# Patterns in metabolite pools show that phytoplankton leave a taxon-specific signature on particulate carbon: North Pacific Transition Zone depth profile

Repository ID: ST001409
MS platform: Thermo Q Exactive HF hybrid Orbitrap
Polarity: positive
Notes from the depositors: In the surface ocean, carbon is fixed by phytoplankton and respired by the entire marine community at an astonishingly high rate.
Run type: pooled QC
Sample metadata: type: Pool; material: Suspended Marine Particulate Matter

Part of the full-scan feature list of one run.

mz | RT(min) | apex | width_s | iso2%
130.061 | 1.35 | 3.4e4 | 6 | -
203.129 | 1.35 | 3.3e4 | 7 | -
168.088 | 1.35 | 3.1e4 | 10 | -
184.108 | 1.35 | 3.0e4 | 16 | -
197.129 | 1.35 | 3.0e4 | 22 | -
213.094 | 1.36 | 1.5e5 | 42 | -
302.223 | 1.36 | 3.8e4 | 14 | -
446.168 | 1.38 | 1.4e5 | 116 | -
152.118 | 1.38 | 3.7e4 | 32 | -
313.044 | 1.38 | 3.6e4 | 19 | -
414.989 | 1.39 | 4.8e4 | 91 | -
251.985 | 1.39 | 3.1e4 | 23 | -
551.211 | 1.41 | 8.9e4 | 38 | -
467.147 | 1.41 | 6.2e4 | 38 | -
143.154 | 1.41 | 3.0e4 | 16 | -
285.030 | 1.42 | 4.5e4 | 58 | -
328.202 | 1.42 | 3.6e4 | 9 | -
195.124 | 1.44 | 6.6e4 | 104 | -
208.108 | 1.44 | 4.5e4 | 14 | -
211.300 | 1.44 | 3.6e4 | 9 | -
256.264 | 1.44 | 3.2e4 | 10 | -
150.091 | 1.45 | 3.8e4 | 5 | -
148.039 | 1.45 | 3.6e4 | 6 | -
73.077 | 1.47 | 5.2e4 | 15 | -
447.160 | 1.48 | 6.8e4 | 94 | -
88.051 | 1.50 | 5.0e4 | 115 | -
413.778 | 1.50 | 3.5e4 | 36 | -
97.065 | 1.50 | 3.2e4 | 14 | -
238.915 | 1.51 | 5.1e4 | 118 | -
628.195 | 1.53 | 1.2e5 | 5 | -
702.214 | 1.53 | 9.1e4 | 5 | -
776.233 | 1.53 | 5.4e4 | 4 | -
177.055 | 1.53 | 3.2e4 | 5 | -
135.092 | 1.53 | 3.1e4 | 76 | -
132.077 | 1.53 | 2.9e4 | 15 | -
554.177 | 1.54 | 1.6e5 | 5 | 30
480.158 | 1.54 | 1.2e5 | 5 | -
371.101 | 1.54 | 6.8e4 | 4 | -
297.082 | 1.54 | 6.8e4 | 5 | -
435.411 | 1.54 | 6.1e4 | 5 | -
